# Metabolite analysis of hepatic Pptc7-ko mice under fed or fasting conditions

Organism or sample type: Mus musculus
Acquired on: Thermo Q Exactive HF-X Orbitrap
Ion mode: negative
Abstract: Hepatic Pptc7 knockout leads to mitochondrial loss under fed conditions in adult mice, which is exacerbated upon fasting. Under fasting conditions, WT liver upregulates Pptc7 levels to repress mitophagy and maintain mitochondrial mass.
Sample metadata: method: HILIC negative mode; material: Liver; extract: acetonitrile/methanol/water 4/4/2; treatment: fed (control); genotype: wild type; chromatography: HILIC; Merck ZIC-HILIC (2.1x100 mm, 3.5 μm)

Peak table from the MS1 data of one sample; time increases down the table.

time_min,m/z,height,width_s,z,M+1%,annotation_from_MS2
7.80,187.041,2.6e7,4,1,7,
7.80,87.008,7.0e6,5,-,-,
7.80,186.045,6.4e6,4,-,-,
7.82,89.007,1.0e7,2,-,-,
7.82,247.013,5.9e6,9,1,10,
7.84,174.001,1.7e7,11,-,-,
7.89,157.036,2.6e7,5,1,5,
7.90,114.935,1.1e7,12,-,-,
7.92,554.346,1.5e7,4,1,28,
7.93,217.002,2.3e7,10,1,7,C4H9O8S-
7.93,170.996,9.9e6,5,1,4,C3H7O6S-
7.94,125.899,2.0e7,9,1,3,
7.94,201.025,9.2e6,10,1,11,
7.95,123.901,3.2e7,37,-,-,
7.95,190.859,1.5e7,2,-,-,
7.95,192.856,9.5e6,2,-,-,
7.95,169.833,8.5e6,3,-,-,
7.95,223.798,7.3e6,6,-,-,
7.95,163.839,2.3e7,4,-,-,
7.95,255.822,1.9e7,2,-,-,
7.95,257.819,1.8e7,2,-,-,
7.95,259.816,5.9e6,2,-,-,
7.96,209.949,2.5e8,3,1,12,
7.96,226.996,6.0e7,5,1,6,
7.97,182.929,8.2e7,3,1,13,
7.97,197.807,3.0e7,4,1,3,
7.97,195.810,2.4e7,4,-,-,
7.98,134.894,2.5e7,3,-,-,
7.98,155.910,1.7e7,3,-,-,
7.98,157.907,1.3e7,3,-,-,
7.98,136.891,7.6e6,4,-,-,
7.99,160.841,3.1e7,8,1,3,
7.99,164.835,8.6e6,5,-,-,
8.01,92.927,1.8e7,7,-,-,
8.02,554.302,6.4e6,3,1,27,
8.05,128.034,2.8e7,4,1,6,C5H6NO3-
8.06,208.934,2.3e7,6,-,-,
8.06,94.924,1.2e7,7,-,-,
8.06,156.911,1.1e7,6,1,2,
8.06,210.931,9.6e6,7,-,-,
8.08,134.864,1.0e8,8,-,-,
8.08,132.867,9.4e7,8,-,-,
8.08,136.862,3.7e7,8,-,-,
8.08,116.971,8.3e6,9,1,3,
8.08,226.996,9.8e7,3,1,6,
8.08,209.948,5.1e7,2,1,12,
8.08,142.998,4.3e7,7,1,6,C5H3O5-
8.08,218.103,4.1e7,2,1,9,pantothenic acid; C9H17NO5 [M-H]-
8.08,134.894,3.7e7,3,-,-,
8.08,197.807,3.2e7,2,1,3,
8.08,195.810,2.4e7,2,-,-,
8.08,182.929,2.4e7,2,1,13,
8.08,163.839,2.3e7,3,-,-,
8.08,165.836,2.3e7,3,-,-,
8.08,208.985,2.2e7,7,-,-,C6H6ClO6-
8.08,136.891,1.2e7,2,-,-,
8.08,173.008,8.8e6,7,1,6,
8.08,99.008,8.4e6,3,1,5,
8.08,130.956,7.4e6,6,-,-,
8.08,112.987,7.2e6,3,1,4,
8.08,210.982,7.1e6,6,1,8,
8.08,111.008,6.9e6,4,1,6,
8.08,129.018,6.0e6,4,1,7,
8.09,255.822,1.6e7,2,-,-,
8.09,257.819,1.5e7,2,-,-,
8.09,169.833,1.4e7,3,-,-,
8.09,82.953,1.3e7,4,-,-,
8.09,167.836,8.5e6,3,-,-,
8.09,582.377,7.9e6,3,1,29,
8.09,171.831,7.3e6,3,-,-,
8.10,190.859,7.9e6,3,-,-,
8.10,223.798,7.8e6,8,1,11,
8.12,578.346,1.2e7,3,1,29,
8.14,480.309,1.9e7,3,1,25,
8.15,554.346,5.1e7,3,1,28,
8.15,254.015,2.9e7,30,1,6,
8.15,236.004,1.4e7,55,1,7,
8.19,123.901,3.1e7,39,-,-,
8.19,125.899,2.3e7,32,-,-,
8.19,189.040,9.7e6,4,1,8,C7H9O6-
8.20,164.071,3.8e7,6,1,10,C9H11NO2 [M-H]-
8.21,114.935,1.3e7,32,-,-,
8.21,116.933,6.0e6,32,-,-,
8.25,80.964,1.2e7,3,-,-,
8.38,130.086,1.4e8,6,1,6,
8.38,212.090,8.6e6,6,1,9,
8.53,203.082,1.8e7,5,1,11,Tryptophan; C11H12N2O2 [M-H]-
8.61,146.965,9.5e7,56,-,-,
8.61,235.973,6.7e6,36,-,-,
8.84,141.016,1.8e8,101,-,-,
8.84,156.990,7.7e6,96,-,-,
8.86,148.043,1.3e7,5,1,6,
8.87,181.071,1.6e7,14,1,7,C6H14O6 [M-H]-
8.88,201.025,2.0e7,60,-,-,
8.96,142.019,8.1e6,100,-,-,
8.98,139.984,6.7e6,5,-,-,
8.98,299.006,5.9e6,41,1,9,
9.05,217.002,5.7e7,63,-,-,
9.21,119.034,4.0e7,158,1,5,
9.22,242.051,5.2e7,21,1,7,
9.23,215.032,5.5e7,19,1,7,
9.23,116.071,5.4e7,6,1,5,
9.23,296.135,5.9e6,4,1,11,C11H22NO8-
9.30,113.023,3.4e7,16,1,6,C5H5O3-
9.30,71.013,1.9e7,15,1,3,
9.30,128.034,1.9e7,4,1,5,C5H6NO3-
9.31,179.055,5.4e7,16,1,6,
9.31,239.077,3.1e7,15,1,8,
9.31,161.045,1.7e7,17,-,-,
9.31,143.034,9.1e6,17,-,-,
9.35,101.023,1.6e7,18,1,5,
9.39,180.066,2.2e7,5,1,9,Tyrosine; C9H11NO3 [M-H]-
9.42,238.093,7.7e6,31,1,9,C8H16NO7-
9.46,187.072,2.3e7,5,1,8,Aceglutamide; C7H12N2O4 [M-H]-
9.57,167.020,1.1e7,5,1,6,
9.64,146.965,5.3e7,20,1,0,
9.78,254.015,4.0e7,12,1,7,
9.78,181.028,1.2e7,4,1,4,
9.78,226.996,7.4e6,24,1,7,
9.79,114.055,2.0e7,4,1,5,
9.79,236.004,1.6e7,14,1,6,
9.79,142.998,1.3e7,26,1,6,C5H3O5-
9.79,514.673,6.0e6,3,2,43,
9.79,135.029,1.7e7,7,1,5,
9.83,102.055,9.2e6,6,1,5,
9.88,175.024,5.0e8,7,1,7,
9.88,87.008,2.0e7,7,-,-,
9.88,115.003,1.1e7,7,1,4,C4H3O4-
9.88,238.020,9.1e6,7,1,7,
9.92,172.957,3.6e7,42,-,-,
9.92,232.924,1.7e7,13,-,-,
9.93,154.946,6.8e6,43,-,-,
9.93,232.979,6.0e6,44,-,-,
9.94,357.089,6.9e6,3,1,12,
9.95,245.043,3.5e7,4,1,7,
9.95,280.028,6.5e6,7,1,8,
9.97,195.050,1.2e8,10,1,7,C6H12O7 [M-H]-
9.97,116.927,7.0e6,11,-,-,
9.98,235.953,1.3e7,11,-,-,
9.98,313.931,1.1e7,10,-,-,
10.01,366.079,7.5e6,4,1,13,
10.05,123.917,1.0e7,2,-,-,
10.11,124.006,1.8e9,6,1,2,
10.11,79.956,6.8e7,6,-,-,
10.11,125.006,1.4e7,6,-,-,
10.11,271.004,1.2e7,7,1,4,
10.12,249.022,1.3e8,4,1,4,
10.12,499.051,1.3e7,4,1,12,
10.12,125.003,5.7e6,6,-,-,
10.15,330.130,6.7e6,4,1,12,C13H20N3O7-
10.16,348.087,1.4e8,3,1,13,
10.17,134.894,7.2e6,5,-,-,
10.18,572.080,5.0e7,4,1,19,
10.18,175.024,6.8e6,7,1,7,C6H7O6-
10.20,286.060,1.9e8,5,1,9,
10.20,166.017,5.9e7,5,1,4,C4H8NO4S-
10.20,116.927,8.9e6,14,-,-,
10.21,383.114,6.5e6,5,1,15,S-adenosylhomocysteine; C14H20N6O5S [M-H]-
10.24,217.002,7.2e6,27,-,-,
10.27,130.050,1.6e7,4,1,5,
10.28,348.087,8.4e6,5,1,12,
10.32,664.117,1.7e7,3,1,25,
10.32,161.045,1.3e7,5,1,7,Meglutol; C6H10O5 [M-H]-
10.32,159.029,6.5e6,4,1,6,
10.33,118.050,3.4e7,5,1,5,C4H9NO3 [M-H]-
10.33,235.953,2.2e7,24,-,-,
10.37,146.965,3.6e7,7,-,-,
10.37,313.931,1.7e7,21,-,-,
10.37,170.043,6.0e6,4,1,5,
10.38,88.039,2.8e8,4,1,0,
10.38,89.043,1.0e7,4,1,1,
10.44,286.060,2.9e7,4,1,8,C8H16NO8S-
10.44,324.093,9.0e6,5,1,12,N-Glycolylneuraminic acid; C11H19NO10 [M-H]-
10.45,320.092,1.5e7,5,1,11,
10.46,145.013,1.4e7,4,1,5,C5H5O5-
10.46,130.061,1.2e7,4,1,4,C4H8N3O2-
10.46,101.023,9.6e6,21,1,4,C4H5O3-
10.51,232.924,2.1e7,12,-,-,
10.51,202.071,1.4e7,4,1,8,C8H12NO5-
10.51,292.891,7.2e6,10,-,-,
10.52,310.902,7.1e6,10,-,-,
10.52,208.934,6.9e6,23,-,-,
10.53,382.075,1.5e7,4,1,13,
10.53,94.980,1.1e7,33,-,-,
10.56,144.066,6.0e6,5,1,7,
10.56,188.056,1.3e8,5,1,8,N-acetyl-dl-glutamic acid; C7H11NO5 [M-H]-
10.56,403.555,1.3e7,3,2,26,
10.56,128.034,9.4e6,5,1,6,C5H6NO3-
10.57,249.055,1.2e7,4,1,8,gamma-Glutamylcysteine; C8H14N2O5S [M-H]-
10.58,228.081,6.8e6,5,1,9,
10.59,125.017,4.0e7,5,1,6,C5H5N2S-
10.59,161.045,2.4e7,5,1,6,
10.59,98.006,8.1e6,5,-,-,
10.60,117.018,3.6e8,6,1,4,C4H5O4-
10.60,174.040,5.2e7,3,1,7,
10.60,108.011,3.2e7,4,1,2,
10.60,179.055,2.7e7,4,1,6,
10.60,193.035,2.5e7,7,1,6,C6H9O7-
10.60,73.028,2.4e7,7,1,3,
10.60,239.077,1.9e7,4,1,9,
10.60,99.008,9.0e6,6,1,5,
10.62,288.120,2.5e8,4,1,12,
10.62,558.064,1.0e8,3,1,16,C15H22N5O14P2-
10.62,194.905,2.2e7,3,-,-,
10.62,82.953,1.6e7,10,-,-,
10.62,213.007,8.3e6,3,1,5,
10.63,147.029,1.1e8,4,1,6,C5H7O5-
10.63,135.029,1.0e8,3,1,5,
10.63,129.018,1.9e7,4,1,6,
10.63,173.008,1.3e7,3,1,5,
10.63,273.038,9.4e6,4,1,9,
10.63,207.014,6.2e6,4,1,6,
10.65,606.075,1.6e8,4,1,19,
10.65,302.533,5.3e7,3,2,20,
10.68,306.177,6.3e6,3,-,-,
10.70,272.089,9.0e7,5,1,11,C10H14N3O6-
10.70,306.419,1.8e7,4,1,10,
10.70,254.078,1.0e7,5,1,16,C10H12N3O5-
10.70,210.088,6.3e6,5,1,13,
10.71,306.076,2.4e9,5,1,11,
10.71,145.061,5.6e8,5,1,6,
10.71,127.050,2.9e7,5,1,5,C5H7N2O2-
10.71,305.729,2.8e7,4,-,-,
10.71,613.160,2.4e7,5,1,30,
10.71,288.066,1.6e7,5,1,11,C10H14N3O5S-
10.71,382.550,1.5e7,4,2,26,
10.71,228.099,6.9e6,5,1,12,C9H14N3O4-
10.71,306.430,6.2e6,4,-,-,
10.72,328.058,1.8e7,7,1,13,
10.73,131.034,1.1e7,4,1,7,C5H7O4-
10.75,236.988,6.4e6,6,-,-,
10.77,308.992,7.3e6,4,1,12,
10.78,133.013,8.6e8,6,1,5,C4H5O5-
10.78,115.003,5.9e7,5,1,4,
10.78,71.013,7.7e6,6,-,-,
10.82,351.057,7.1e7,2,1,13,C12H15O12-
10.83,131.045,8.3e6,6,1,5,
10.84,282.020,1.4e7,4,2,17,
10.85,565.048,3.6e8,4,1,17,Uridine diphosphate glucose; C15H24N2O17P2 [M-H]-
10.85,74.024,1.0e8,4,1,2,
10.85,587.030,1.0e7,4,1,17,
10.87,146.045,7.8e8,5,1,6,C5H8NO4-
10.87,102.055,7.0e7,5,1,4,
10.87,128.034,6.4e7,6,1,6,
10.88,104.034,2.4e7,5,1,4,
10.90,132.029,1.3e8,5,1,5,C4H7NO4 [M-H]-
10.90,88.039,1.9e7,8,1,3,
10.91,540.054,7.3e7,4,1,17,
10.91,662.102,3.4e7,3,1,25,
10.91,355.088,1.8e7,3,1,14,C12H19O12-
10.91,460.076,7.8e6,3,1,17,
10.96,346.056,4.4e8,4,1,11,
10.96,424.033,8.0e7,4,1,14,
10.96,406.022,1.2e7,4,1,15,
10.96,693.119,8.9e6,3,1,26,C20H27N10O14P2-
10.96,332.030,2.5e7,3,2,20,
10.96,333.059,2.3e7,4,1,10,C9H18O11P-
10.96,502.010,1.3e7,4,1,21,
11.00,235.953,1.3e7,3,-,-,
11.00,208.934,7.7e6,4,-,-,
11.00,313.931,6.0e6,2,-,-,
11.01,331.126,8.4e6,4,1,13,
11.01,370.868,6.2e6,5,1,25,
11.02,154.061,9.9e6,16,-,-,C6H9N3O2 [M-H]-
11.02,116.928,6.5e6,6,-,-,
11.03,194.905,3.4e7,5,-,-,
11.03,310.902,1.4e7,7,-,-,
11.03,292.891,1.3e7,6,-,-,
11.04,270.925,1.5e7,4,-,-,
11.04,304.115,9.2e6,4,1,13,
11.04,233.924,8.2e6,6,1,10,
11.05,292.946,7.6e6,6,-,-,
11.06,174.937,1.4e8,3,1,0,
11.06,232.924,4.9e7,6,-,-,
11.06,629.135,1.2e7,4,1,22,
11.06,404.051,6.2e6,3,1,13,
11.07,96.959,5.9e8,4,1,0,
11.07,252.914,5.7e7,4,-,-,
11.07,194.927,1.1e7,3,-,-,
11.07,175.936,9.2e6,3,1,21,
11.07,253.914,6.0e6,4,1,14,
11.07,254.911,5.9e6,4,-,-,
11.10,175.024,1.7e7,4,1,8,C6H7O6-
11.10,116.071,8.3e6,5,1,6,
11.10,174.088,5.9e6,5,1,8,
11.11,160.061,2.1e8,5,1,7,
11.11,142.050,9.5e6,5,1,7,
11.11,235.953,8.7e6,3,-,-,
11.12,289.068,8.3e6,5,1,12,
11.13,203.067,1.1e7,5,1,8,
11.14,323.028,3.1e8,4,1,10,
11.14,401.006,8.8e7,4,1,12,
11.14,478.983,1.6e7,5,1,19,
11.14,382.995,1.2e7,4,1,12,
11.14,647.064,6.1e6,3,1,25,
11.14,112.936,3.2e8,3,1,0,
11.17,266.940,9.1e7,3,-,-,
11.17,362.928,1.6e7,4,1,16,
11.17,326.906,1.3e7,3,1,15,
11.17,344.917,1.1e7,4,1,17,
11.17,267.939,8.7e6,3,1,18,
11.17,284.950,8.3e6,3,-,-,
11.17,268.936,6.3e6,3,-,-,
11.18,188.962,2.2e8,4,1,1,
11.18,110.984,1.1e8,3,1,1,CH4O4P-
11.18,78.958,8.0e7,3,-,-,
11.18,282.944,4.4e7,3,-,-,
11.18,222.977,1.5e7,3,-,-,
11.18,210.910,1.3e7,3,-,-,
11.18,189.961,1.0e7,4,-,-,
11.18,264.934,6.3e6,3,-,-,
11.19,342.911,2.3e7,3,1,10,
11.21,579.027,1.6e8,2,1,18,Uridine 5'-diphosphoglucuronic acid; C15H22N2O18P2 [M-H]-
11.21,289.010,8.0e7,3,2,17,
11.21,386.033,3.3e7,3,1,12,
11.21,402.995,3.0e7,3,1,9,
11.21,300.001,1.8e7,3,1,5,
11.21,375.992,1.5e7,2,2,28,
11.21,601.009,6.8e6,3,1,17,
11.21,175.024,6.2e6,4,-,-,
11.22,503.999,2.0e7,4,1,16,
11.23,426.022,8.1e7,4,1,11,
11.23,84.950,7.3e6,29,-,-,
11.23,88.987,6.4e6,5,-,-,
11.24,425.017,8.0e6,4,-,-,
11.24,187.108,7.2e6,4,1,8,
11.25,347.040,3.7e7,4,1,9,Inosine-5'-monophosphate; C10H13N4O8P [M-H]-
11.26,348.909,7.9e6,4,1,19,
11.27,343.020,1.0e8,3,1,7,
11.27,402.987,6.2e7,3,1,9,
11.27,366.965,2.2e7,3,1,9,
11.27,270.932,1.8e7,4,-,-,
11.27,444.943,1.3e7,3,1,15,
11.27,384.976,1.3e7,3,1,11,
11.27,426.932,1.2e7,3,1,17,
11.28,171.006,6.6e8,4,1,3,
11.28,248.983,2.3e8,6,-,-,
11.28,212.962,7.2e7,4,1,2,
11.28,230.973,1.3e7,4,-,-,
11.28,249.983,8.9e6,4,-,-,
11.28,250.980,7.6e6,6,-,-,
11.29,96.969,6.8e6,7,-,-,
11.30,326.961,5.0e7,6,-,-,
11.30,344.971,7.7e6,6,1,13,
11.30,422.949,5.9e6,6,-,-,
11.31,191.019,4.2e7,4,1,6,Citric acid; C6H8O7 [M-H]-
11.31,146.045,1.4e7,3,1,6,
11.31,404.938,5.7e6,6,1,14,
11.33,229.011,1.9e7,4,1,6,
11.34,214.048,1.6e8,4,1,5,
11.38,235.953,2.3e7,14,-,-,
11.41,208.934,1.2e7,15,-,-,
11.44,505.988,7.6e6,6,1,12,
11.45,292.891,1.7e7,13,-,-,
11.45,233.924,6.6e6,16,-,-,
11.45,292.946,6.6e6,15,-,-,
11.47,232.979,1.2e7,20,-,-,
11.48,313.931,1.9e7,12,-,-,
11.48,310.902,1.8e7,13,-,-,
11.48,259.022,1.7e7,4,1,6,
11.48,445.053,1.6e7,4,1,13,Cdp-ethanolamine; C11H20N4O11P2 [M-H]-
11.48,391.908,6.3e6,11,-,-,
11.48,156.000,6.2e6,68,-,-,
11.48,174.954,5.9e6,16,-,-,
11.52,172.957,8.1e7,20,-,-,
11.52,232.924,4.3e7,16,-,-,
11.52,370.868,1.4e7,12,-,-,
11.52,173.957,8.5e6,19,1,15,
11.52,146.965,7.1e6,11,-,-,
11.53,94.980,1.7e7,56,-,-,
11.53,154.947,1.5e7,20,-,-,
11.55,289.033,3.2e7,4,1,8,C7H14O10P-
11.55,322.044,1.5e7,4,1,10,
11.55,367.010,6.4e6,3,1,10,
11.57,362.051,8.2e7,3,1,10,
11.57,166.974,1.9e7,3,1,3,
11.57,440.028,1.5e7,3,1,16,
11.57,244.952,1.3e7,3,-,-,
11.58,422.087,1.1e7,3,1,17,
11.58,535.084,6.8e6,5,2,38,
11.58,254.921,6.1e6,8,-,-,
11.59,78.958,8.2e7,8,-,-,
11.60,96.969,1.9e8,7,1,0,H2O4P-
11.60,194.946,2.2e7,4,-,-,
11.60,176.935,8.0e6,4,-,-,
11.60,178.972,7.4e6,8,-,-,
11.60,294.880,7.0e6,9,-,-,
11.61,174.946,1.8e8,9,1,0,
11.61,252.924,9.2e7,9,-,-,
11.61,312.891,3.2e7,8,-,-,
11.61,275.125,2.6e7,5,1,12,
11.61,330.901,2.4e7,9,1,13,
11.61,314.880,2.3e7,5,-,-,
11.61,254.913,2.1e7,6,-,-,
11.61,374.846,1.5e7,4,1,14,
11.61,253.923,9.1e6,9,1,22,
11.61,390.868,8.1e6,6,1,24,
11.61,408.879,6.7e6,5,-,-,
11.61,434.813,6.5e6,4,1,22,
11.61,348.912,6.2e6,9,1,15,
